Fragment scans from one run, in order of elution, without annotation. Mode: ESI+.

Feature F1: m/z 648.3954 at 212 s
# m/z (Th),Intensity
87.0436,3
89.0609,11
133.0844,9
149.0600,4
177.1119,6
199.1286,4
221.1419,5
243.1500,3
337.1047,100
338.1079,19

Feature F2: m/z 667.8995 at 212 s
# m/z (Th),Intensity
89.0607,35
133.0866,83
144.0750,32
177.1108,35
210.1175,24
656.9113,29
659.3849,30
665.4240,84
665.9309,45
667.8947,100

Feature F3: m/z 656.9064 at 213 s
# m/z (Th),Intensity
133.0658,15
181.0485,100
221.1414,16
235.0963,15
337.1008,31
339.1084,17
340.1381,18
343.0987,27
428.0926,15
654.8170,14

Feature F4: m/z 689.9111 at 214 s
# m/z (Th),Intensity
89.0591,50
105.0326,23
133.0844,34
177.1109,24
349.1626,27
365.1411,22
393.0575,20
681.3997,22
687.4345,23
689.9146,100

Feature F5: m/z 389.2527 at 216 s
# m/z (Th),Intensity
149.0652,4
185.0850,4
197.0148,4
215.0252,3
316.1288,3
327.0863,3
338.1126,4
351.1179,4
387.2354,11
389.2514,100

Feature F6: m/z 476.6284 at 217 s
# m/z (Th),Intensity
80.0532,22
89.0600,65
102.0690,42
133.0891,54
155.1006,24
164.1051,12
168.1091,21
177.1135,100
199.1104,13
267.1548,12

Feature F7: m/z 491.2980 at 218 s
# m/z (Th),Intensity
80.0543,36
89.0604,47
102.0671,24
133.0854,100
146.0930,24
155.1004,43
177.1128,67
199.1205,13
221.1391,15
461.2682,12

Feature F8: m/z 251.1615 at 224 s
# m/z (Th),Intensity
109.0647,4
121.1034,4
133.0401,4
169.1233,4
187.0676,3
208.8667,4
209.1525,4
217.0527,3
233.0758,4
251.1596,100

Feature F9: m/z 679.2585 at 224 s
# m/z (Th),Intensity
142.9445,3
241.7769,3
335.1809,7
337.0378,3
337.1042,48
338.1122,10
365.1361,100
366.1388,34
418.6516,3
523.1480,3

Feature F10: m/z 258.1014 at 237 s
# m/z (Th),Intensity
105.0330,26
106.0351,11
163.0752,20
164.0779,16
179.0028,32
197.0112,39
197.0832,25
206.0908,25
215.0227,39
258.1020,100

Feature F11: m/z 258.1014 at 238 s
# m/z (Th),Intensity
105.0325,12
160.9911,13
163.0754,25
164.0785,14
179.0015,25
197.0134,41
197.0829,16
206.0897,15
215.0228,35
258.1026,100

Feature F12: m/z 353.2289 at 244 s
# m/z (Th),Intensity
125.0517,3
151.0791,4
173.1123,3
207.0581,3
221.1187,3
239.1273,3
247.0956,3
335.2041,3
351.2143,11
353.2322,100

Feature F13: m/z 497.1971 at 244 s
# m/z (Th),Intensity
164.9257,6
175.1086,6
259.0941,10
261.1084,100
262.1136,18
317.1390,7
334.0972,6
377.1655,9
437.1798,12
497.1952,63

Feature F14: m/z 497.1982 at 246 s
# m/z (Th),Intensity
117.0686,10
135.0793,6
261.1086,44
317.1409,14
334.0972,7
377.1542,9
378.1627,7
437.1734,19
438.1820,7
497.1991,100

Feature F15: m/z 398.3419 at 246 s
# m/z (Th),Intensity
95.0557,5
128.1190,4
165.0500,4
175.0339,18
243.8747,4
245.1164,8
246.1160,4
337.2137,4
379.2221,4
398.3413,100

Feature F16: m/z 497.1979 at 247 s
# m/z (Th),Intensity
139.0747,5
259.0962,23
260.0986,7
261.1140,30
263.1417,6
289.0665,6
377.1639,10
437.1779,8
438.1761,9
497.2005,100

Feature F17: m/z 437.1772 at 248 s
# m/z (Th),Intensity
117.0743,12
175.1091,11
177.0519,7
235.1315,7
317.1272,10
334.0961,10
377.1516,13
435.1651,100
435.2346,24
437.1808,77

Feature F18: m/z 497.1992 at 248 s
# m/z (Th),Intensity
117.0694,5
119.0900,4
175.1118,7
259.0942,100
260.1003,9
261.1078,42
317.1393,5
437.1795,11
495.2894,4
497.2020,41

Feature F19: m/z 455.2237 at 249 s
# m/z (Th),Intensity
117.0709,16
154.0764,9
154.1298,11
157.0791,10
211.0867,10
334.0886,9
349.2035,9
417.0916,9
453.2850,12
455.2298,100

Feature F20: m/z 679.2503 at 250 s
# m/z (Th),Intensity
219.0807,2
337.1044,46
338.1090,18
339.1141,3
353.0457,3
365.1359,100
365.2007,2
366.1393,28
504.3271,2
530.6180,2

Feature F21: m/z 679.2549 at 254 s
# m/z (Th),Intensity
220.1283,4
291.0666,4
337.1028,70
338.1093,14
365.1358,100
366.1422,33
367.1464,4
367.2186,4
387.2369,4
519.2098,4

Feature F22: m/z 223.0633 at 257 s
# m/z (Th),Intensity
101.9487,14
154.9404,15
156.9868,21
167.0263,14
175.0819,15
190.9933,14
210.0096,15
211.0133,27
215.0210,31
223.0636,100

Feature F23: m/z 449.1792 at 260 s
# m/z (Th),Intensity
128.0983,6
149.0582,10
211.1139,5
226.0482,4
249.1516,6
307.1309,5
320.1436,5
423.3751,5
447.2843,11
449.1811,100

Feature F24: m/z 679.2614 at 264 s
# m/z (Th),Intensity
177.0549,3
243.0954,3
331.1378,3
337.1043,70
338.1097,9
365.0334,3
365.0845,5
365.1361,100
366.1401,22
367.1487,5

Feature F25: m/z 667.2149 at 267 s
# m/z (Th),Intensity
337.1046,47
338.1098,11
353.0993,100
354.1036,22
355.1055,4

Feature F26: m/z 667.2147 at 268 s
# m/z (Th),Intensity
337.1046,52
338.1068,10
353.1005,100
354.1043,19

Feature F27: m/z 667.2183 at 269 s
# m/z (Th),Intensity
249.0529,3
301.1444,3
337.1028,51
338.1051,8
339.1056,3
353.1005,100
353.2307,3
354.1042,17
355.1154,5
400.1736,2

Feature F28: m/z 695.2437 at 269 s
# m/z (Th),Intensity
213.0824,12
337.0939,12
353.1002,100
354.1046,18
365.1373,90
366.1397,14
383.1623,13
414.3210,13
603.2123,13
637.2249,13

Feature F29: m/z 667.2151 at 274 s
# m/z (Th),Intensity
227.1416,4
335.1793,5
335.2202,11
337.1044,100
338.1076,20
353.1001,77
354.1024,15
489.2167,5
549.2323,7
609.2592,7

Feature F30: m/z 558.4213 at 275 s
# m/z (Th),Intensity
117.0912,36
125.0976,18
175.1324,72
233.1739,30
265.0700,19
281.1463,18
337.0807,18
337.1107,79
541.3975,37
558.4266,100

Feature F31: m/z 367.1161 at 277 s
# m/z (Th),Intensity
109.0263,2
163.0704,3
165.9911,2
190.0886,2
231.0574,2
281.1358,3
347.1755,3
365.1364,100
365.1952,5
367.1149,21

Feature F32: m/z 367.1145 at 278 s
# m/z (Th),Intensity
87.0432,2
113.9363,2
115.0718,2
145.0982,3
221.1971,2
325.2060,2
365.0661,2
365.1345,100
365.2110,3
367.1128,11

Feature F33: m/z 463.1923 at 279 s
# m/z (Th),Intensity
149.0599,4
233.0755,5
267.0564,2
284.2040,2
347.1049,13
349.1138,2
381.1562,2
438.0247,2
461.2096,2
463.1931,100

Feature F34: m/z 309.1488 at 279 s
# m/z (Th),Intensity
107.0486,14
137.0628,13
161.0625,16
162.0628,14
163.0728,19
179.0806,14
235.0802,28
268.1050,14
291.1949,18
309.1446,100

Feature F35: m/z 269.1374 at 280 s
# m/z (Th),Intensity
85.0611,58
122.0299,87
125.0893,56
137.1303,62
163.0888,100
197.0125,53
223.1197,67
249.1424,60
251.1102,69
252.2057,58

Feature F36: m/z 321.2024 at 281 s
# m/z (Th),Intensity
99.0796,13
135.0905,8
169.1252,11
175.1479,7
181.0867,7
261.0762,7
285.1692,9
303.2289,9
319.1841,30
321.2054,100

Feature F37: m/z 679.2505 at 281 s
# m/z (Th),Intensity
125.0647,2
308.8825,3
337.1038,55
338.1091,12
363.1707,3
365.1362,100
366.1373,25
367.1339,3
483.1282,3
618.3492,2

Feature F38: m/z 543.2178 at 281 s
# m/z (Th),Intensity
107.0715,9
125.0953,12
173.1344,10
178.0867,8
337.1055,100
507.4919,19
541.1766,10
541.2390,13
541.3062,11
543.2160,34

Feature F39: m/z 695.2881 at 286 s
# m/z (Th),Intensity
245.0509,8
253.1592,8
515.2205,8
516.2327,9
575.2487,11
576.2391,9
635.2718,24
636.2698,14
693.3880,11
695.2914,100

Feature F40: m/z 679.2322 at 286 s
# m/z (Th),Intensity
215.0246,2
228.1364,3
335.0860,6
337.1040,54
338.1109,11
338.1978,2
365.1355,100
366.1373,25
367.1363,3
385.1917,3

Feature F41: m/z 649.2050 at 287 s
# m/z (Th),Intensity
149.0576,3
335.0884,18
336.0901,3
337.1045,100
338.1090,14

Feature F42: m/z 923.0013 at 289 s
# m/z (Th),Intensity
175.9879,7
246.9199,9
247.9331,19
321.9300,11
565.9644,25
675.9860,9
677.9767,23
789.9982,55
790.9834,8
923.0134,100

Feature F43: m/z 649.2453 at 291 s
# m/z (Th),Intensity
149.0576,4
307.0936,16
308.0992,5
335.2182,2
337.0292,2
337.1042,100
338.1052,18
339.1091,3
365.1367,6
366.1477,2

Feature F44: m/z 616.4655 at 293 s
# m/z (Th),Intensity
117.0883,33
213.1133,44
303.1243,57
303.1745,25
307.0846,57
337.1081,100
465.3407,27
519.5182,31
599.4426,79
613.3106,29

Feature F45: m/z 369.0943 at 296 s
# m/z (Th),Intensity
105.0335,20
149.0553,19
191.0827,11
217.0488,79
218.0533,17
241.9303,14
330.1253,10
367.1491,39
367.2116,11
369.0972,100

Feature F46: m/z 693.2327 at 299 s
# m/z (Th),Intensity
96.9866,8
121.0360,10
134.0925,9
233.0873,15
337.1039,100
338.1117,11
379.1086,11
381.1312,13
429.3092,8
575.2455,10

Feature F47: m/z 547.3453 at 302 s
# m/z (Th),Intensity
115.9598,7
188.1025,8
198.9988,9
233.0719,12
337.1021,100
338.1039,17
389.1627,8
544.3019,8
545.3622,22
547.3508,71

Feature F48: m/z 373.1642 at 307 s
# m/z (Th),Intensity
121.0294,16
136.9277,10
149.0587,27
163.0703,13
169.0892,10
179.0715,15
247.1682,14
268.2595,24
339.2054,10
373.1617,100

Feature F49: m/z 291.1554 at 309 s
# m/z (Th),Intensity
81.0698,7
99.0800,7
107.0859,9
123.1173,8
160.0645,9
169.0271,7
273.1506,8
281.1376,10
289.1314,8
291.1586,100

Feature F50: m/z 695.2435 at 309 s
# m/z (Th),Intensity
335.2214,2
337.1051,22
338.1067,7
381.0585,3
381.1311,100
382.1336,19
395.1726,2
693.4495,2

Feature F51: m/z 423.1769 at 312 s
# m/z (Th),Intensity
118.9231,8
127.1114,8
141.0694,7
148.0492,7
180.9890,17
192.1003,7
217.1544,7
237.1101,8
257.1600,9
423.1745,100

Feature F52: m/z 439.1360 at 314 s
# m/z (Th),Intensity
111.0778,10
193.1170,9
209.1497,12
333.1549,10
337.1150,10
399.0810,10
415.1692,9
433.6601,11
437.2745,8
439.1346,100

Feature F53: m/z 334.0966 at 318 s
# m/z (Th),Intensity
105.0331,10
149.0593,100
150.0630,15
215.0228,3
334.0968,14

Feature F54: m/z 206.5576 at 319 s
# m/z (Th),Intensity
105.0330,100
106.0416,6
150.9818,13
160.9906,19
165.1119,6
166.0964,11
195.0490,31
196.8801,6
197.0146,28
204.0526,18

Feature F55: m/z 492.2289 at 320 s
# m/z (Th),Intensity
105.0330,8
149.0591,25
179.0013,4
197.0130,5
215.0225,8
334.0970,100
335.1014,11
336.0935,4
371.0832,3
475.1071,8

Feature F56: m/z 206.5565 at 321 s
# m/z (Th),Intensity
105.0334,100
124.0872,9
150.9851,9
160.9919,15
165.1149,14
179.0036,11
179.9989,8
195.0486,20
197.0124,23
198.0142,7

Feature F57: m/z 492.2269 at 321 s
# m/z (Th),Intensity
105.0324,10
149.0598,19
179.0008,5
197.0115,6
215.0224,5
334.0968,100
335.0998,13
371.0816,4
389.0909,4
475.1058,8

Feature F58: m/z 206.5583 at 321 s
# m/z (Th),Intensity
105.0327,100
106.0364,10
126.9863,5
161.0001,5
165.1160,18
176.9772,5
179.0014,19
195.0497,16
197.0153,15
204.0545,16

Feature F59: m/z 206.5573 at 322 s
# m/z (Th),Intensity
95.0477,6
105.0339,100
106.0366,15
148.0876,12
165.1132,11
166.1042,6
179.0005,6
195.0507,18
197.0112,26
204.0516,15

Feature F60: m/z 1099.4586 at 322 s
# m/z (Th),Intensity
169.0998,9
357.2101,5
417.2549,5
739.3330,5
919.4088,11
979.4150,6
1039.4391,15
1040.4453,9
1095.4987,5
1099.4572,100

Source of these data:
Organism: Homo sapiens
Instrument: maXis
Run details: material: feces
Project: Danone fermentation study
Accession: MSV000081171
